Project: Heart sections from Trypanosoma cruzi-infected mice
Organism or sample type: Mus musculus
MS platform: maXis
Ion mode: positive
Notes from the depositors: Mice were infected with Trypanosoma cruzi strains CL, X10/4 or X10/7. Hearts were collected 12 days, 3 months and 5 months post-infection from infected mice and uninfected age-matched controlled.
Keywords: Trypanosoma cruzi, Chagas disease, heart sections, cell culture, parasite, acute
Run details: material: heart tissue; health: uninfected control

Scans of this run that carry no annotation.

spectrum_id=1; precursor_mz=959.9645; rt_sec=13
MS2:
- 959.965 : 100.00
- 166.031 : 22.12
- 590.169 : 21.20
- 543.981 : 19.81
- 193.999 : 18.90
- 299.179 : 17.97
- 116.071 : 14.75
- 381.981 : 13.83
- 955.966 : 13.83
- 121.100 : 12.90
- 677.954 : 12.90
- 274.841 : 12.45
- 565.936 : 12.45
- 727.528 : 11.06
- 242.949 : 10.14
- 641.638 : 9.68
- 653.729 : 9.68
- 453.943 : 8.76
- 106.964 : 8.29
- 319.934 : 8.29
- 867.447 : 8.29
- 339.937 : 7.37

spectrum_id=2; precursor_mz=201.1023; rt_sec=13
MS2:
- 90.948 : 100.00
- 128.950 : 58.59
- 125.961 : 42.63
- 146.960 : 41.38
- 153.956 : 36.47
- 142.956 : 30.74
- 176.977 : 27.05
- 135.941 : 25.42
- 100.943 : 24.58
- 114.972 : 22.95
- 108.955 : 18.85
- 149.963 : 18.44
- 160.953 : 15.98
- 107.947 : 15.58
- 145.944 : 15.58
- 75.085 : 14.34
- 158.961 : 13.94
- 80.048 : 13.11
- 108.044 : 13.11
- 115.975 : 13.11
- 116.971 : 13.11
- 148.954 : 12.71

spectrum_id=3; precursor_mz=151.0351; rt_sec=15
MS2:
- 105.003 : 100.00
- 86.993 : 62.94
- 123.014 : 59.23
- 118.035 : 40.41
- 100.025 : 40.06
- 128.019 : 36.67
- 82.013 : 26.51
- 146.030 : 26.44
- 110.009 : 13.39
- 96.988 : 10.56
- 87.992 : 7.90
- 124.016 : 4.79
- 101.025 : 4.17
- 88.992 : 3.64
- 106.004 : 3.60
- 129.016 : 2.42

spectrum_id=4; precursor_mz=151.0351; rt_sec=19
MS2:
- 105.003 : 100.00
- 123.014 : 69.14
- 86.992 : 66.02
- 100.024 : 51.95
- 128.018 : 43.21
- 118.034 : 40.67
- 82.013 : 36.47
- 146.030 : 23.63
- 87.993 : 11.66
- 110.008 : 8.48
- 96.987 : 8.34
- 129.021 : 5.90
- 106.005 : 5.40
- 124.015 : 4.72
- 101.028 : 4.08
- 119.033 : 3.72
- 147.029 : 2.58

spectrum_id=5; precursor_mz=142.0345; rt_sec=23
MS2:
- 86.992 : 100.00
- 105.003 : 80.03
- 123.012 : 62.40
- 118.036 : 22.85
- 128.017 : 21.47
- 100.023 : 14.23
- 82.015 : 12.48
- 137.031 : 12.11
- 96.988 : 10.61
- 97.968 : 10.36
- 113.961 : 7.74
- 87.019 : 5.37
- 119.028 : 5.37
- 108.955 : 4.75
- 128.938 : 4.75
- 84.084 : 4.12
- 90.954 : 4.12
- 92.961 : 4.12
- 88.986 : 3.99
- 101.006 : 3.99
- 110.008 : 3.99
- 117.989 : 3.87

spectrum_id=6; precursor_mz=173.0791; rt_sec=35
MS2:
- 84.960 : 100.00
- 102.971 : 24.04
- 120.983 : 19.71
- 125.983 : 17.79
- 128.017 : 17.79
- 131.020 : 17.31
- 118.942 : 16.82
- 136.927 : 15.87
- 136.954 : 14.90
- 128.950 : 14.43
- 113.962 : 13.94
- 155.062 : 13.46
- 146.960 : 10.58
- 156.963 : 10.58
- 90.944 : 8.65
- 146.069 : 5.29

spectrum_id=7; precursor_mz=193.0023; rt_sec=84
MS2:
- 84.960 : 100.00
- 135.045 : 47.85
- 107.049 : 33.72
- 100.989 : 21.18
- 90.948 : 20.79
- 102.968 : 16.47
- 183.018 : 15.69
- 138.990 : 15.30
- 128.988 : 14.12
- 174.983 : 13.72
- 86.952 : 12.94
- 107.956 : 11.77
- 118.943 : 11.77
- 126.926 : 11.77
- 119.919 : 11.37
- 123.035 : 11.37
- 166.926 : 10.98
- 149.011 : 9.41
- 118.982 : 8.23
- 190.960 : 5.10

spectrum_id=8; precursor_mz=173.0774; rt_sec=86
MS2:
- 84.959 : 100.00
- 89.938 : 18.02
- 102.971 : 17.74
- 154.936 : 13.95
- 108.916 : 12.21
- 147.001 : 11.92
- 105.938 : 11.33
- 149.960 : 11.05
- 83.083 : 10.47
- 120.977 : 10.17
- 113.965 : 9.88
- 111.044 : 8.43
- 105.953 : 6.98

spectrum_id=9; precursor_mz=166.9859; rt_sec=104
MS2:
- 84.960 : 100.00
- 102.968 : 22.24
- 120.982 : 10.61
- 119.948 : 7.76
- 104.047 : 7.14
- 79.053 : 6.94
- 138.991 : 6.53
- 128.969 : 6.12
- 85.946 : 5.51
- 94.068 : 5.51
- 111.081 : 5.31
- 120.079 : 4.90
- 123.071 : 4.49
- 131.147 : 3.06
- 152.939 : 2.65

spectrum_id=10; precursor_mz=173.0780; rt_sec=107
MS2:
- 84.959 : 100.00
- 102.969 : 31.10
- 148.980 : 13.07
- 173.077 : 13.07
- 167.975 : 11.66
- 165.022 : 11.31
- 113.959 : 10.96
- 126.972 : 10.96
- 126.921 : 8.83
- 153.952 : 6.71
- 91.001 : 4.95
- 119.939 : 4.95

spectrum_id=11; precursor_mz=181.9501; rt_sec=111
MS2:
- 131.973 : 100.00
- 113.963 : 83.40
- 97.969 : 75.34
- 118.939 : 60.21
- 115.979 : 59.72
- 74.953 : 47.39
- 108.962 : 45.97
- 136.954 : 45.97
- 90.947 : 43.14
- 95.971 : 38.38
- 111.968 : 38.38
- 135.949 : 27.03
- 125.964 : 25.12
- 149.985 : 20.85
- 154.966 : 20.85
- 148.973 : 19.43
- 130.981 : 18.48
- 128.949 : 17.07
- 88.932 : 16.59
- 91.952 : 16.59
- 126.969 : 16.11
- 126.926 : 15.64

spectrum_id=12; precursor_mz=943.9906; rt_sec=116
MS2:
- 943.993 : 100.00
- 527.764 : 12.90
- 430.274 : 10.32
- 442.844 : 10.32
- 189.006 : 8.06
- 454.930 : 7.42
- 697.168 : 7.10
- 707.854 : 7.10
- 820.624 : 7.10
- 524.760 : 6.77
- 866.513 : 6.13
- 490.760 : 5.81
- 613.708 : 5.16
- 731.165 : 4.84
- 546.106 : 3.87

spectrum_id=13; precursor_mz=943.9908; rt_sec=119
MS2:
- 943.986 : 100.00
- 405.953 : 20.17
- 291.941 : 18.03
- 553.671 : 17.60
- 586.920 : 15.88
- 590.340 : 15.03
- 175.031 : 14.59
- 140.981 : 14.16
- 413.382 : 14.16
- 637.304 : 14.16
- 197.968 : 12.88
- 365.909 : 12.88
- 516.745 : 12.02
- 648.656 : 11.16
- 671.217 : 11.16
- 536.431 : 10.73
- 402.347 : 7.73
- 598.822 : 7.29
- 675.263 : 7.29

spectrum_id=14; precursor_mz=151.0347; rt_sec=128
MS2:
- 105.003 : 100.00
- 123.015 : 80.52
- 86.992 : 55.52
- 82.015 : 51.86
- 128.019 : 41.19
- 118.034 : 40.06
- 146.033 : 26.46
- 100.025 : 25.37
- 110.010 : 25.00
- 81.058 : 18.38
- 83.014 : 14.71
- 88.991 : 14.34
- 96.989 : 13.96
- 106.010 : 13.60
- 132.996 : 12.87
- 87.994 : 11.77
- 81.033 : 11.40
- 120.986 : 10.66
- 124.014 : 10.30
- 104.022 : 8.45
- 134.923 : 4.41

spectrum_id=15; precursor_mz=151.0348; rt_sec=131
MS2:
- 118.033 : 100.00
- 86.993 : 90.87
- 82.013 : 62.11
- 146.032 : 49.83
- 123.013 : 42.80
- 105.003 : 34.74
- 128.019 : 30.52
- 110.992 : 16.14
- 93.059 : 14.38
- 110.014 : 13.68
- 111.009 : 11.93
- 133.000 : 11.93
- 122.014 : 11.58
- 84.010 : 11.23
- 100.020 : 11.23
- 134.009 : 10.88
- 134.045 : 10.53
- 111.095 : 9.83
- 87.991 : 9.12
- 147.030 : 9.12
- 128.987 : 8.77
- 139.908 : 4.91

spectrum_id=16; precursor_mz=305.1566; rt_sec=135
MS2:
- 305.159 : 100.00
- 108.068 : 10.66
- 171.056 : 10.06
- 123.077 : 9.76
- 159.105 : 9.46
- 124.998 : 9.16
- 194.130 : 7.96
- 101.057 : 7.81
- 95.048 : 7.21
- 135.047 : 7.21
- 149.038 : 7.06
- 172.992 : 7.06
- 257.167 : 6.60
- 84.079 : 6.30
- 121.026 : 6.30
- 271.127 : 6.30
- 107.048 : 6.01
- 200.147 : 6.01
- 231.006 : 6.01
- 111.025 : 5.86
- 117.026 : 5.86
- 153.064 : 5.86

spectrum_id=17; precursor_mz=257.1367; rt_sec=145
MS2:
- 257.137 : 100.00
- 86.033 : 26.05
- 119.086 : 22.16
- 83.047 : 21.17
- 142.075 : 20.19
- 123.079 : 19.87
- 175.114 : 19.87
- 82.038 : 18.90
- 135.078 : 18.24
- 167.081 : 16.61
- 85.066 : 15.31
- 151.111 : 15.31
- 133.102 : 13.68
- 146.058 : 13.02
- 113.059 : 12.71
- 133.080 : 12.71
- 141.089 : 12.71
- 156.974 : 12.71
- 209.104 : 12.71
- 107.084 : 12.38
- 188.142 : 12.38
- 83.085 : 12.05

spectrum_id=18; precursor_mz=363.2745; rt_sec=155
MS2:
- 171.015 : 100.00
- 155.018 : 56.01
- 153.002 : 31.08
- 75.026 : 19.54
- 172.991 : 14.04
- 137.009 : 13.66
- 91.052 : 13.54
- 121.011 : 13.16
- 123.079 : 11.90
- 157.020 : 11.40
- 363.276 : 10.90
- 105.068 : 10.03
- 85.026 : 9.90
- 140.020 : 9.40
- 97.064 : 9.27
- 95.084 : 8.65
- 81.068 : 8.40
- 122.990 : 7.89
- 193.037 : 7.89
- 157.102 : 7.02
- 79.051 : 6.64
- 121.103 : 6.64

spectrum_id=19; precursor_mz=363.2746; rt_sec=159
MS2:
- 171.013 : 100.00
- 155.018 : 45.83
- 137.009 : 43.07
- 153.003 : 40.70
- 121.014 : 17.60
- 363.279 : 10.10
- 172.015 : 8.87
- 361.193 : 8.26
- 251.148 : 8.18
- 172.990 : 7.88
- 139.024 : 6.20
- 157.001 : 6.12
- 249.144 : 5.97
- 75.027 : 5.81
- 173.005 : 5.81
- 123.080 : 5.05
- 107.048 : 4.82
- 91.053 : 4.44
- 118.999 : 4.36
- 122.990 : 3.83
- 139.107 : 3.75
- 138.011 : 3.67

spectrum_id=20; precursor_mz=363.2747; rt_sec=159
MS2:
- 171.013 : 100.00
- 155.019 : 46.56
- 137.008 : 43.19
- 153.001 : 24.13
- 172.017 : 20.58
- 156.997 : 14.77
- 363.277 : 14.61
- 75.025 : 9.77
- 95.086 : 9.77
- 156.018 : 9.20
- 173.012 : 9.20
- 118.997 : 7.18
- 154.981 : 7.10
- 154.007 : 7.02
- 81.032 : 6.86
- 136.081 : 5.81
- 175.012 : 5.41
- 251.154 : 5.25
- 138.985 : 4.92
- 78.044 : 4.84
- 102.969 : 4.68
- 139.005 : 4.36

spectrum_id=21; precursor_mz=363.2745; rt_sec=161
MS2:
- 171.014 : 100.00
- 155.018 : 43.38
- 153.003 : 22.84
- 137.008 : 21.30
- 121.014 : 15.95
- 156.996 : 15.42
- 156.020 : 13.12
- 172.014 : 11.47
- 122.992 : 6.78
- 119.087 : 5.83
- 139.020 : 5.39
- 363.275 : 5.39
- 123.079 : 5.29
- 91.056 : 4.69
- 153.999 : 4.64
- 172.993 : 4.54
- 251.153 : 4.44
- 95.086 : 3.64
- 157.997 : 3.34
- 189.021 : 3.29
- 173.014 : 3.24
- 79.020 : 3.14

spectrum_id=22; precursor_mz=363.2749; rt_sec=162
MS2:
- 171.014 : 100.00
- 155.020 : 39.89
- 121.013 : 23.97
- 153.003 : 22.33
- 137.009 : 18.04
- 172.014 : 16.81
- 156.998 : 13.93
- 139.023 : 9.52
- 75.026 : 7.76
- 118.997 : 7.76
- 123.083 : 6.76
- 172.995 : 4.88
- 361.200 : 4.70
- 156.020 : 4.41
- 93.036 : 4.29
- 138.985 : 4.29
- 173.009 : 4.29
- 91.054 : 4.17
- 191.143 : 4.11
- 345.211 : 3.88
- 303.155 : 3.58
- 251.148 : 3.52

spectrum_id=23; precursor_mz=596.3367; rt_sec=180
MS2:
- 184.073 : 100.00
- 125.000 : 38.60
- 86.096 : 38.57
- 596.344 : 6.23
- 185.077 : 6.15
- 98.983 : 3.49
- 104.106 : 3.22
- 87.099 : 2.04

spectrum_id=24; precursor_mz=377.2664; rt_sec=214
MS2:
- 377.265 : 100.00
- 131.090 : 27.37
- 245.224 : 21.83
- 93.024 : 19.21
- 93.068 : 18.24
- 79.054 : 17.92
- 116.067 : 14.98
- 159.120 : 14.98
- 359.196 : 14.98
- 81.071 : 14.66
- 118.072 : 14.00
- 119.083 : 14.00
- 184.073 : 13.35
- 287.236 : 13.35
- 105.042 : 13.02
- 130.976 : 13.02
- 316.034 : 13.02
- 227.203 : 12.71
- 86.095 : 12.38
- 171.119 : 12.38
- 167.018 : 12.05
- 213.113 : 12.05

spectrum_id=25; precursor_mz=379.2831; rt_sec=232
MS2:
- 379.284 : 100.00
- 184.073 : 17.97
- 91.052 : 12.12
- 229.084 : 10.39
- 93.070 : 10.17
- 125.003 : 9.52
- 174.095 : 8.87
- 185.078 : 8.87
- 113.103 : 8.44
- 163.006 : 8.44
- 224.016 : 8.44
- 112.963 : 8.23
- 140.986 : 8.01
- 159.115 : 8.01
- 183.117 : 7.79
- 98.984 : 7.57
- 339.213 : 7.57
- 311.082 : 7.36
- 133.973 : 7.14
- 85.066 : 6.93
- 105.938 : 6.93
- 109.098 : 6.93

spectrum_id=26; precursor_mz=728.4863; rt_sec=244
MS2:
- 184.073 : 100.00
- 86.096 : 29.71
- 124.999 : 21.66
- 185.076 : 7.04
- 728.484 : 6.18

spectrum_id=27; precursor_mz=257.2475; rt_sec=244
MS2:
- 257.249 : 100.00
- 125.111 : 20.72
- 133.975 : 17.93
- 189.118 : 15.93
- 240.231 : 15.93
- 79.052 : 15.14
- 119.088 : 14.75
- 120.922 : 13.55
- 167.943 : 12.35
- 149.095 : 11.95
- 237.015 : 8.37
- 81.069 : 4.38

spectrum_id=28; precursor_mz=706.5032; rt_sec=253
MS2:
- 184.073 : 100.00
- 86.096 : 27.37
- 125.000 : 26.49
- 185.076 : 5.54
- 706.498 : 3.66
- 104.107 : 2.51

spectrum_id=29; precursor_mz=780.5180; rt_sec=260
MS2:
- 184.073 : 100.00
- 86.096 : 22.96
- 124.999 : 16.74
- 185.077 : 4.77
- 780.514 : 2.79
- 104.107 : 2.01

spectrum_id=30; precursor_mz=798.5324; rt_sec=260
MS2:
- 184.073 : 100.00
- 86.096 : 18.15
- 124.999 : 15.47
- 185.077 : 4.95

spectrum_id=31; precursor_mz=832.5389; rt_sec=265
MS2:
- 184.074 : 100.00
- 86.096 : 20.14
- 125.000 : 13.66
- 185.077 : 5.57
- 119.085 : 2.51
- 341.308 : 2.43
- 79.054 : 2.38
- 107.049 : 2.28
- 91.054 : 2.13
- 95.085 : 2.10

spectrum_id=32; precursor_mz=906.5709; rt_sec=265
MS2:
- 184.073 : 100.00
- 86.096 : 13.54
- 124.999 : 11.83
- 185.077 : 6.56

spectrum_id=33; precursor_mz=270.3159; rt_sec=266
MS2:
- 270.318 : 100.00
- 91.053 : 19.42
- 131.084 : 17.77
- 103.041 : 16.53
- 174.990 : 13.64
- 77.035 : 12.81
- 192.921 : 10.74
- 114.966 : 9.92
- 241.060 : 9.92
- 133.990 : 9.09
- 204.988 : 8.26
- 144.978 : 4.96

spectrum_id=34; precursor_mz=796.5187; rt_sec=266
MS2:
- 184.073 : 100.00
- 86.096 : 20.84
- 124.999 : 15.37
- 185.076 : 10.56
- 91.054 : 2.88
- 81.070 : 2.77
- 186.078 : 2.73
- 79.054 : 2.49
- 87.101 : 2.19

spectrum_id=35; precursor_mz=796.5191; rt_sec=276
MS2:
- 184.073 : 100.00
- 86.096 : 19.96
- 125.000 : 16.75
- 185.076 : 11.32
- 186.078 : 3.54
- 91.055 : 2.49
- 87.100 : 2.24
- 93.069 : 2.02

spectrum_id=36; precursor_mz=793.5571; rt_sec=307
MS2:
- 184.073 : 100.00
- 86.096 : 19.57
- 124.999 : 18.41
- 185.077 : 6.30
- 648.507 : 6.19
- 91.054 : 4.12
- 649.510 : 3.38
- 81.069 : 3.22
- 95.085 : 2.85
- 93.070 : 2.34
- 79.053 : 2.30
- 105.069 : 2.03

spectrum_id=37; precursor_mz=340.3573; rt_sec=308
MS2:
- 340.359 : 100.00
- 98.982 : 20.29
- 184.071 : 17.87
- 83.050 : 16.66
- 88.077 : 15.45
- 186.077 : 11.83
- 85.083 : 10.63
- 81.070 : 9.18
- 264.263 : 9.18
- 310.834 : 8.94
- 125.000 : 8.70
- 89.079 : 7.24
- 103.054 : 7.24
- 265.266 : 7.24
- 228.235 : 6.76
- 324.353 : 6.04
- 338.351 : 5.55
- 80.062 : 5.31

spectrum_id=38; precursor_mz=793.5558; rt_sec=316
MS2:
- 184.073 : 100.00
- 86.096 : 17.82
- 125.000 : 15.56
- 185.076 : 8.05
- 81.069 : 2.85
- 93.070 : 2.67
- 648.509 : 2.66
- 649.514 : 2.50
- 95.085 : 2.44

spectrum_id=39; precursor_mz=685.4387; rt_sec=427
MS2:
- 685.439 : 100.00
- 328.076 : 10.36
- 251.045 : 10.25
- 496.264 : 10.13
- 327.075 : 7.89
- 308.115 : 6.95
- 383.139 : 6.48
- 440.203 : 6.01
- 439.201 : 5.77
- 552.351 : 5.54
- 552.297 : 5.07
- 384.151 : 4.71
- 497.273 : 4.71
- 495.271 : 4.59
- 609.401 : 3.89
- 665.489 : 3.89
- 553.850 : 3.77
- 132.092 : 3.53
- 184.074 : 3.18
- 265.271 : 3.06
- 608.384 : 2.71
- 549.465 : 2.12

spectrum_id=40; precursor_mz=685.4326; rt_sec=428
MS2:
- 685.440 : 100.00
- 327.081 : 18.79
- 552.337 : 17.77
- 665.467 : 8.28
- 384.145 : 7.28
- 328.071 : 6.67
- 495.258 : 5.86
- 251.052 : 5.66
- 680.412 : 5.45
- 496.269 : 4.44
- 682.437 : 4.44
- 553.397 : 4.24
- 609.385 : 3.84
- 664.469 : 3.84
- 497.264 : 3.64
- 594.356 : 3.64
- 147.110 : 3.43
- 329.080 : 3.43
- 552.717 : 3.03
- 383.134 : 2.42
- 440.190 : 2.42

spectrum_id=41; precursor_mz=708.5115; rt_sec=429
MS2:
- 327.077 : 100.00
- 383.141 : 93.65
- 439.197 : 93.46
- 495.265 : 93.31
- 607.391 : 68.02
- 551.335 : 48.75
- 496.269 : 36.33
- 440.208 : 29.20
- 384.147 : 27.32
- 608.399 : 26.56
- 663.460 : 26.56
- 328.080 : 19.87
- 552.335 : 18.95
- 147.115 : 17.40
- 251.039 : 16.15
- 664.457 : 15.69
- 184.076 : 12.57
- 708.508 : 11.33
- 148.119 : 10.87
- 307.108 : 9.47
- 363.169 : 7.30
- 117.076 : 7.14

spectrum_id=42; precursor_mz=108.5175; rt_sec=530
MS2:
- 106.016 : 100.00
- 97.010 : 79.98
- 84.003 : 27.93
- 88.007 : 20.00
- 90.074 : 18.49
- 85.006 : 12.45
- 93.001 : 10.57
- 96.008 : 4.53

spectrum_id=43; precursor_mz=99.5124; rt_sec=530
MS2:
- 97.009 : 100.00
- 97.995 : 44.75
- 79.000 : 39.99
- 88.004 : 28.56
- 92.949 : 28.56
- 74.937 : 24.76

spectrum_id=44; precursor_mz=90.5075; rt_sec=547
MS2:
- 85.501 : 100.00
- 84.496 : 28.96

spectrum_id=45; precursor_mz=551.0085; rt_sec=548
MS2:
- 115.962 : 100.00
- 133.977 : 73.44
- 247.930 : 72.95
- 92.949 : 58.94
- 95.011 : 53.12
- 537.005 : 36.72
- 74.938 : 33.33
- 119.956 : 26.10
- 447.344 : 24.63
- 342.921 : 22.71
- 265.940 : 22.22
- 545.956 : 22.22
- 281.927 : 20.78
- 91.052 : 20.29
- 192.003 : 20.29
- 295.758 : 20.29
- 78.930 : 19.81
- 248.916 : 19.81
- 387.220 : 19.81
- 433.948 : 19.32
- 186.028 : 18.84
- 204.960 : 18.84

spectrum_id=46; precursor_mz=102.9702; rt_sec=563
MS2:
- 85.520 : 100.00
- 88.023 : 52.78
- 76.513 : 19.74
- 85.684 : 7.73

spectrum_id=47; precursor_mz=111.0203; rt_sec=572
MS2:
- 87.004 : 100.00
- 106.015 : 76.46
- 96.008 : 60.74
- 97.009 : 30.47
- 108.958 : 27.93
- 105.015 : 21.35
- 107.013 : 20.80
- 99.949 : 14.60
- 90.948 : 12.23
- 93.006 : 10.58
- 88.002 : 9.12
- 90.985 : 8.03
- 91.029 : 7.85
- 89.001 : 7.12
- 98.007 : 6.20
- 77.997 : 6.02
- 84.946 : 6.02
- 89.949 : 5.84
- 91.947 : 5.84
- 98.944 : 5.84
- 105.048 : 5.66
- 83.992 : 4.93

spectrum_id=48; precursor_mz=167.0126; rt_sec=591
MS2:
- 84.959 : 100.00
- 102.970 : 35.06
- 120.986 : 13.42
- 85.940 : 10.97
- 138.992 : 10.06
- 81.033 : 9.15
- 124.089 : 9.15
- 123.945 : 7.93
- 102.946 : 5.79
- 151.096 : 5.18
